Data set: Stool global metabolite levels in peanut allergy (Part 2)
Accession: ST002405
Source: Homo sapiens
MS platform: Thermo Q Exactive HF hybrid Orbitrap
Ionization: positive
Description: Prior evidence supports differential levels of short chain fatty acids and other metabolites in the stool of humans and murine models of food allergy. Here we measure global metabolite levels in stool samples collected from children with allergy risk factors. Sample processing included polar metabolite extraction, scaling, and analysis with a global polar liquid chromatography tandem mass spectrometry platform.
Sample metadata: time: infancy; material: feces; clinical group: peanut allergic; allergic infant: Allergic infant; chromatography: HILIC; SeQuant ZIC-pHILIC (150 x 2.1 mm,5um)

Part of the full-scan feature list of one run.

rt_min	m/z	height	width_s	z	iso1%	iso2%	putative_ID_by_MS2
0.16	235.181	2.0e7	8	1	15	-	C14H23N2O+
0.16	83.061	1.5e6	10	1	2	-
0.21	100.076	2.5e6	18	1	2	-
0.27	114.092	1.8e6	156	-	-	-
0.78	80.050	3.5e6	167	-	-	-
1.29	144.982	1.3e6	156	-	-	-
2.24	128.954	2.3e6	148	-	-	-
2.64	212.095	4.5e6	144	1	4	2
2.80	371.316	3.8e6	9	1	15	1
2.82	388.343	3.2e6	11	1	10	1
2.82	299.259	1.8e6	10	1	6	-	C18H35O3+
2.85	288.254	4.6e6	10	1	8	-	C16H34NO3+
2.85	271.227	4.1e6	10	1	7	-
2.85	316.285	3.1e6	8	1	8	-	C18H38NO3+
2.87	585.273	2.1e6	13	1	22	-
2.90	404.207	2.4e6	12	1	16	-	C22H30NO6+
2.99	870.527	2.4e6	37	2	73	-
2.99	548.326	1.7e6	13	1	32	-
2.99	892.540	1.6e6	39	2	100	-
3.03	630.388	3.4e6	23	3	86	-
3.03	587.368	1.5e6	28	-	-	-
3.03	914.552	1.4e6	22	2	80	-
3.03	550.341	1.3e6	19	-	-	-
3.03	936.567	1.2e6	17	2	62	-
3.09	601.038	7.1e6	28	3	110	-
3.09	615.715	5.3e6	26	3	96	-
3.09	509.313	5.1e6	21	2	49	-
3.09	826.501	3.1e6	39	2	87	-
3.09	531.324	3.0e6	21	2	50	-
3.09	489.315	2.5e6	21	2	60	-
3.09	659.742	1.7e6	26	3	83	-
3.09	651.398	1.7e6	10	-	-	-
3.09	602.039	1.2e6	20	-	-	-
3.12	542.337	2.7e7	22	3	77	-
3.12	527.662	2.6e7	24	3	72	-
3.12	557.012	2.3e7	21	3	76	-
3.12	571.688	1.6e7	24	3	79	-
3.12	498.311	1.2e7	24	3	67	-
3.12	586.363	1.2e7	24	3	78	-
3.12	672.410	1.1e7	28	1	22	11
3.12	738.449	8.8e6	28	2	65	-
3.12	445.289	8.1e6	20	2	33	-
3.12	782.475	6.0e6	34	2	64	-
3.12	483.636	5.6e6	26	3	81	-
3.12	804.488	4.1e6	37	2	81	-
3.12	601.705	3.4e6	21	-	-	-
3.12	630.392	3.3e6	13	3	88	-
3.12	498.979	3.3e6	20	3	54	-
3.12	848.514	2.8e6	39	2	90	-
3.12	828.516	2.3e6	24	1	40	12
3.12	645.063	2.0e6	22	3	103	-
3.12	872.544	1.6e6	22	-	-	-
3.12	868.513	1.5e6	22	-	-	-
3.12	553.341	1.4e6	23	1	49	-
3.15	421.260	2.9e7	18	2	30	-
3.15	443.273	2.4e7	18	2	27	-
3.15	512.986	2.4e7	22	3	60	-
3.15	401.262	2.0e7	18	2	28	-
3.15	465.286	1.7e7	17	2	30	-
3.15	423.276	1.3e7	18	2	32	-
3.15	716.436	1.1e7	28	1	26	4
3.15	487.299	9.1e6	19	2	44	-
3.15	760.462	6.6e6	34	2	70	-
3.15	467.302	4.1e6	26	2	53	-
3.15	784.491	3.8e6	22	1	33	13
3.15	370.205	2.3e6	14	-	-	-
3.15	697.440	2.3e6	15	-	-	-
3.15	468.960	2.1e6	26	3	101	-
3.15	827.504	1.8e6	36	-	-	-
3.15	645.068	1.6e6	18	3	152	-
3.15	553.338	1.2e6	28	1	56	-
3.15	511.327	1.2e6	24	2	80	-
3.18	694.423	9.3e6	30	2	71	-
3.18	740.465	5.6e6	22	1	39	11
3.18	824.486	2.1e6	22	1	44	-
3.18	531.327	2.0e6	14	-	-	-
3.21	399.247	2.6e7	18	2	30	-
3.21	696.439	9.6e6	20	1	31	7
3.21	780.460	3.2e6	22	1	32	-
3.21	400.248	1.4e6	20	-	-	-
3.24	379.249	2.3e7	18	2	26	-
3.24	377.234	1.7e7	18	2	25	-
3.24	357.236	1.5e7	16	2	30	-
3.24	650.396	8.6e6	24	2	62	-
3.24	628.384	8.1e6	26	2	58	-
3.24	716.937	6.3e6	30	-	-	-
3.24	584.357	4.4e6	28	2	58	-
3.24	736.434	3.9e6	20	1	34	-
3.24	368.190	3.0e6	14	1	24	-
3.24	717.440	2.3e6	17	1	21	-
3.24	630.726	2.1e6	15	-	-	-
3.24	335.223	1.4e6	18	2	38	-
3.24	631.062	1.2e6	17	-	-	-
3.27	652.413	1.6e7	16	1	26	6	C28H62NO15+
3.27	672.912	6.5e6	24	1	15	-
3.27	692.408	6.1e6	20	1	28	-
3.27	355.220	4.6e6	18	2	35	-
3.27	528.331	4.5e6	15	-	-	-
3.27	540.330	2.8e6	18	2	33	-
3.27	673.415	2.5e6	17	1	38	-
3.30	608.386	2.2e7	16	1	20	5	C26H58NO14+
3.30	648.381	6.5e6	16	1	29	-
3.30	171.149	3.0e6	13	1	10	-
3.30	562.346	2.5e6	23	2	68	-
3.30	213.160	2.3e6	11	-	-	-
3.33	520.334	2.9e7	11	1	15	2	undecaethylene glycol, C22H46O12 [M+NH4]+
3.33	564.360	2.8e7	13	1	16	3	dodecaethylene glycol, C24H50O13 [M+NH4]+
3.33	604.355	6.7e6	15	1	23	-
3.33	606.370	5.5e6	28	2	67	-
3.33	562.344	3.0e6	28	2	47	-
3.33	783.480	1.9e6	19	-	-	-
3.33	651.403	1.8e6	13	-	-	-
3.33	540.831	1.5e6	24	2	41	-
3.36	476.307	2.9e7	11	1	10	2
3.36	560.329	6.6e6	13	1	20	-
3.36	584.860	2.4e6	24	-	-	-
3.36	518.317	1.6e6	21	2	57	-
3.39	432.281	2.1e7	11	1	11	2
3.39	422.291	4.8e6	15	1	20	-
3.39	516.303	4.1e6	11	1	15	-
3.39	695.428	1.6e6	12	-	-	-
3.43	388.254	1.3e7	10	1	12	1	C16H34O9 [M+NH4]+
3.43	472.276	2.0e6	13	1	27	-
3.46	234.134	1.4e6	10	-	-	-
3.49	344.228	6.6e6	8	1	12	2	C14H30O8 [M+NH4]+
3.49	201.160	2.6e6	10	-	-	-
3.52	424.306	8.3e7	12	1	22	-
3.52	830.579	7.3e6	8	1	39	-
3.52	353.248	3.7e6	8	1	19	-
3.52	300.202	3.4e6	10	-	-	-	C12H26O7 [M+NH4]+
3.52	389.269	3.1e6	10	1	15	-
3.52	407.280	2.0e6	10	1	21	-
3.52	371.258	1.3e6	10	1	24	-
3.56	426.321	3.5e7	12	1	15	1
3.56	832.593	4.3e6	8	1	44	-
3.56	373.274	2.7e6	10	-	-	-
3.56	355.263	2.1e6	12	1	20	-
3.56	290.142	1.4e6	8	1	15	-
3.59	256.176	2.7e6	18	1	6	-
3.65	584.358	1.2e6	21	-	-	-
3.68	187.144	2.2e7	21	1	6	-	N-(5-acetamidopentyl)acetamide, C9H18N2O2 [M+H]+
3.68	522.245	2.0e6	54	1	29	-
3.68	511.285	1.6e6	17	1	24	-
3.71	513.321	1.5e6	13	-	-	-
3.71	511.283	1.3e6	22	1	30	-
3.79	195.123	2.6e6	18	1	7	-
3.79	542.673	1.4e6	10	-	-	-
3.82	268.166	1.4e6	24	1	14	-
3.85	114.092	6.4e6	15	1	2	-
3.85	557.348	1.2e6	30	-	-	-
3.87	212.095	2.8e6	17	1	19	-
3.87	235.181	1.3e6	39	1	17	-	C14H23N2O+
3.93	173.129	3.8e7	26	1	7	-	N-(4-acetamidobutyl)acetamide, C8H16N2O2 [M+H]+
3.93	215.176	1.6e6	30	1	11	-	C11H23N2O2+
3.96	254.150	1.9e7	25	1	6	-	C12H20N3O3+
3.99	425.191	2.2e6	35	-	-	-
3.99	100.094	1.4e6	7	-	-	-
3.99	571.689	1.3e6	30	-	-	-
4.09	100.094	3.3e6	11	1	7	-
4.09	426.323	1.3e6	13	-	-	-	cholic acid, C24H40O5 [M+NH4]+
4.09	235.180	1.2e6	21	-	-	-	C14H23N2O+
4.12	100.058	3.4e6	10	1	7	-
4.15	199.144	1.4e8	15	1	8	-
4.15	141.102	1.9e6	23	-	-	-
4.18	100.076	5.9e8	23	1	7	-
4.20	100.059	2.6e6	8	-	-	-
4.23	100.058	3.2e6	6	-	-	-
4.23	100.095	2.9e6	10	1	7	-
4.28	168.113	3.0e7	26	-	-	-	C8H14N3O+
4.28	100.058	3.2e6	7	-	-	-
4.34	100.058	1.5e6	7	-	-	-
4.40	96.045	1.4e6	13	-	-	-
4.40	169.117	1.3e6	25	-	-	-
4.42	201.160	2.5e6	41	1	6	-
4.46	190.050	9.6e6	31	-	-	-
4.51	522.245	1.6e6	31	-	-	-
4.53	265.118	3.4e7	40	1	8	-
4.53	131.082	5.6e6	15	1	2	-
4.53	89.072	3.5e6	16	-	-	-
4.53	140.034	1.9e6	21	-	-	-
4.55	382.150	7.5e6	30	-	-	-	C18H24NO8+
4.55	229.155	1.3e6	40	-	-	-
4.67	95.061	1.2e6	7	-	-	-
4.72	236.117	1.5e6	16	1	7	-
4.74	235.119	2.3e8	29	1	12	-	Cyclo(his-pro), C11H14N4O2 [M+H]+
4.74	488.258	1.5e6	68	-	-	-
4.74	247.108	1.5e6	31	-	-	-	N-Acetyltryptophan, C13H14N2O3 [M+H]+
4.76	425.191	2.2e6	49	1	21	5
4.81	182.082	1.6e6	21	-	-	-
4.84	226.119	6.1e7	29	1	8	-	C10H16N3O3+
4.84	209.092	6.2e6	28	1	5	-	C10H13N2O3+
4.84	174.113	3.7e6	42	1	6	-
4.84	160.097	2.2e6	40	1	6	-
4.84	187.144	1.7e6	36	1	11	-	C9H19N2O2+
4.84	511.282	1.3e6	34	1	27	-
4.87	155.095	1.3e6	23	1	11	-
4.89	154.098	1.9e8	26	1	8	-	N-Acetylhistamine, C7H11N3O [M+H]+
4.89	95.061	3.7e6	20	1	3	-
4.89	248.101	1.5e6	24	1	7	-
4.91	511.285	1.4e6	19	1	25	-
5.01	127.051	1.7e6	30	-	-	-	Thymine, C5H6N2O2 [M+H]+
5.03	153.066	5.9e6	20	1	5	-
5.03	69.046	3.0e6	14	-	-	-
5.03	174.124	1.7e6	18	1	7	-
5.03	104.071	1.6e6	19	-	-	-
5.06	157.097	1.2e6	22	-	-	-	C7H13N2O2+
5.13	204.087	3.5e6	19	-	-	-	C8H14NO5+
5.13	277.127	2.6e6	24	-	-	-
5.13	186.077	1.3e6	29	-	-	-	C8H12NO4+
5.13	152.071	1.3e6	27	-	-	-
5.15	239.092	1.3e6	27	1	14	-
5.15	203.139	1.2e6	54	-	-	-
5.20	255.145	7.0e7	29	1	10	-
5.20	238.119	1.8e7	26	-	-	-	C11H16N3O3+
5.30	151.062	1.3e6	17	1	8	-
5.33	248.149	8.0e6	32	1	4	-
5.33	234.134	2.3e6	30	-	-	-
5.36	212.103	6.6e7	24	1	7	-
5.36	195.077	1.1e7	21	1	4	-
5.36	252.109	2.1e6	19	1	8	15
5.36	229.155	1.6e6	48	-	-	-
5.36	251.114	1.3e6	22	1	10	13
5.47	124.040	1.3e8	26	1	6	-
5.52	255.087	1.2e6	11	1	12	-
5.54	240.087	5.1e6	23	1	5	-
5.54	111.045	2.3e6	25	-	-	-
5.54	127.039	1.2e6	37	-	-	-
5.54	199.083	1.1e6	28	-	-	-	C7H11N4O3+
5.56	168.066	6.1e6	18	1	5	-
5.56	206.082	4.3e6	21	1	7	-	C11H12NO3+
5.61	175.060	4.5e6	30	-	-	-
5.63	113.071	1.0e7	16	-	-	-
5.63	255.086	1.3e6	26	1	10	-
5.68	229.118	1.4e6	20	1	8	-	C10H17N2O4+
5.71	273.097	2.2e7	36	1	6	-	C12H17O7+
5.71	247.129	7.4e6	21	1	5	-
5.71	488.260	4.4e6	55	1	17	-
5.71	184.108	1.8e6	19	1	6	-	C8H14N3O2+
5.79	228.106	1.8e7	39	-	-	-
5.79	313.089	1.7e7	37	1	5	1
5.79	190.108	1.2e7	31	1	4	-
5.79	88.076	1.5e6	33	-	-	-
5.82	308.134	1.4e8	33	1	12	1
5.82	247.144	1.8e7	22	-	-	-	C14H19N2O2+
5.87	539.183	1.2e6	30	-	-	-
5.90	116.071	2.2e6	26	-	-	-
5.90	539.187	1.2e6	28	-	-	-
5.92	517.202	1.8e6	30	1	24	6
5.92	244.129	1.7e6	32	1	11	-	C10H18N3O4+
5.92	264.145	1.4e6	29	-	-	-
5.92	454.200	1.2e6	33	1	19	-
5.98	209.129	1.4e6	24	-	-	-
6.01	236.113	2.5e7	23	1	5	1
6.01	453.198	1.2e7	27	1	10	2	C20H29N4O8+
6.01	204.087	5.1e6	23	1	4	-
6.01	306.119	2.5e6	34	1	9	-
6.01	231.134	1.2e6	35	-	-	-
6.03	435.251	1.7e6	38	1	28	-
6.06	268.103	1.2e6	16	1	13	-
6.12	158.081	6.9e6	39	-	-	-
6.15	160.097	3.1e7	29	1	4	-
6.15	213.087	1.6e6	24	1	14	-
6.15	312.129	1.2e6	21	-	-	-
6.17	100.076	1.8e7	31	-	-	-
6.17	312.131	1.1e6	25	1	13	-
6.20	257.113	2.9e7	21	1	4	-
6.20	216.123	1.1e7	26	1	6	2
6.20	187.083	1.7e6	13	-	-	-
6.20	258.117	1.5e6	18	-	-	-
6.22	209.102	1.4e6	21	-	-	-
6.22	283.141	1.3e6	28	-	-	-	C12H19N4O4+
6.28	234.134	3.1e6	37	1	7	-
6.28	217.119	2.9e6	23	1	8	-	C9H17N2O4+
6.28	189.124	1.5e6	28	-	-	-
6.34	265.151	1.6e7	23	2	16	-
6.34	446.215	1.4e6	23	1	21	-
6.36	220.118	2.2e8	25	1	10	-
6.36	230.102	9.8e7	30	1	9	-
6.36	248.113	1.9e7	26	-	-	-
6.36	242.100	5.4e6	21	1	4	-
6.36	150.113	3.1e6	13	1	6	-
6.36	194.082	2.7e6	25	1	8	-
6.36	212.092	1.7e6	26	1	15	-
6.36	182.082	1.5e6	25	1	8	-
6.36	235.181	1.4e6	153	-	-	-	C14H23N2O+
6.36	446.212	1.4e6	28	1	21	-
6.36	162.059	1.3e6	17	-	-	-
6.39	270.095	5.4e6	23	1	6	-	C10H17NNaO6+
6.39	328.139	4.7e6	26	-	-	-
6.39	202.108	1.7e6	25	1	8	-	C9H16NO4+
6.47	136.062	7.4e7	18	1	3	-
6.47	212.103	9.5e6	23	1	5	3
6.50	176.092	1.6e7	22	1	4	-
6.50	188.128	1.7e6	12	1	8	-
6.53	148.097	3.7e6	15	1	4	-
6.53	290.124	1.2e6	29	1	13	-
6.56	433.237	2.2e7	15	1	8	1
6.56	137.046	1.2e7	19	1	2	-
6.56	176.128	1.2e6	32	-	-	-
6.59	170.082	1.9e6	20	-	-	-
6.61	188.092	7.8e6	22	1	5	-
6.64	171.077	7.5e7	22	1	7	-
6.64	127.076	1.2e7	20	1	2	-	C7H11O2+
6.64	145.086	6.6e6	19	-	-	-
6.64	86.061	5.3e6	20	-	-	-
6.64	441.187	4.2e6	22	1	12	-
6.64	74.061	2.1e6	10	-	-	-
6.67	166.073	1.1e8	20	1	6	-
6.67	240.087	5.7e6	15	1	5	-	C11H14NO5+
6.67	206.103	4.5e6	27	-	-	-
6.67	167.070	1.2e6	17	-	-	-
6.70	146.081	1.7e7	22	1	3	-
6.73	189.087	1.3e6	19	-	-	-	C7H13N2O4+
6.76	218.103	3.6e6	22	1	6	-
6.76	170.093	1.6e6	18	-	-	-
6.76	203.103	1.4e6	22	1	8	-
6.76	328.149	1.2e6	32	-	-	-
6.81	143.082	1.9e6	18	-	-	-
6.81	328.151	1.4e6	28	-	-	-
6.81	474.247	1.2e6	30	1	21	-
6.84	236.113	2.3e7	22	1	4	-
6.84	204.087	1.2e7	20	1	3	-
6.84	141.066	4.1e6	18	1	4	-
6.84	226.083	1.5e6	18	-	-	-
6.84	503.281	1.2e6	28	1	28	-
6.87	503.277	1.3e6	23	1	25	-
6.87	215.139	1.3e6	49	-	-	-
6.87	474.243	1.2e6	37	1	21	-
6.89	252.143	2.9e7	25	2	22	-
6.89	162.076	5.2e6	22	1	4	-
6.89	431.222	1.8e6	22	1	15	-
6.89	186.077	1.5e6	18	1	7	-
6.92	241.155	2.2e7	22	1	6	-
6.92	247.129	2.3e6	15	1	5	-
6.92	295.159	1.5e6	39	-	-	-
6.98	408.223	1.4e6	23	1	9	-
7.00	166.086	7.9e7	18	-	-	-	C9H12NO2+
7.00	294.155	3.3e7	40	1	4	1
7.00	407.221	2.1e7	18	1	7	1	C18H35N2O6S+
7.00	229.155	1.9e7	19	1	5	-
7.00	120.081	1.1e7	15	1	3	-
7.00	115.087	3.2e6	13	-	-	-
7.00	392.182	2.7e6	16	-	-	-
7.00	184.061	2.6e6	21	1	6	-
7.00	178.054	1.3e6	15	-	-	-
7.03	176.114	1.7e7	18	-	-	-
7.09	167.091	4.9e7	21	1	4	-
7.09	190.108	1.2e6	41	1	9	-
7.11	184.118	3.3e7	21	1	3	-
7.16	137.046	1.4e8	20	1	5	-
7.16	189.074	1.1e7	21	1	3	-
7.16	274.157	1.1e6	19	2	25	-
7.19	393.185	1.3e7	19	1	8	2
7.19	280.139	5.8e6	15	1	7	2	C11H22NO7+
7.19	174.076	3.9e6	19	1	5	-
7.19	451.247	2.9e6	19	1	13	5
7.19	138.043	1.2e6	17	-	-	-
7.22	159.028	2.3e6	17	1	4	-
7.29	112.051	8.8e6	17	1	1	4
7.29	127.062	3.4e6	14	-	-	-
7.29	167.038	2.4e6	19	1	4	-
7.32	206.103	9.0e6	22	1	4	-
7.34	228.099	5.2e6	16	1	3	-
7.37	208.118	1.3e6	15	-	-	-
7.39	212.095	8.8e6	48	1	3	2
7.39	158.081	4.3e6	24	1	4	-
7.39	240.143	1.8e6	13	2	15	-
7.39	248.113	1.8e6	23	-	-	-	C10H18NO6+
7.39	172.097	1.8e6	22	1	6	-
7.39	198.077	1.5e6	15	-	-	-
7.43	221.093	3.8e6	17	-	-	-
7.43	282.120	3.5e6	14	1	4	-
7.43	182.068	3.0e6	16	1	4	-
7.45	126.067	3.3e6	11	1	3	-
7.47	137.027	9.8e6	16	1	2	2
7.47	174.113	3.3e6	13	1	7	-
7.47	186.076	2.7e6	14	-	-	-
7.50	140.071	8.3e6	16	1	3	-
7.50	312.111	5.1e6	13	1	6	3
7.55	246.109	4.9e7	31	1	4	-
7.55	168.066	4.1e6	13	-	-	-
7.55	144.102	2.0e6	19	1	8	-
7.55	222.097	1.6e6	14	1	9	-	C8H16NO6+
7.58	198.088	2.1e7	15	1	4	-
7.58	453.198	1.0e7	11	1	9	2
7.58	281.099	3.8e6	16	1	8	-
7.61	358.197	2.9e7	13	1	6	-
7.61	244.130	3.1e6	13	1	7	-
7.61	454.199	1.2e6	13	-	-	-
7.61	365.213	1.2e6	15	1	12	-
7.64	227.103	1.9e8	18	1	11	-
7.64	359.199	1.6e6	15	-	-	-
7.64	116.071	1.4e6	26	-	-	-
7.66	132.102	1.7e8	20	1	7	-
7.66	475.178	1.3e6	13	1	25	-	C20H28N4NaO8+
7.69	249.085	9.0e6	10	1	4	-
7.69	356.145	8.5e6	10	1	7	2
7.69	475.182	1.3e6	13	1	25	-	C20H28N4NaO8+
7.72	259.093	2.8e7	13	1	4	1
7.72	171.077	1.2e7	17	1	3	-	C7H11N2O3+
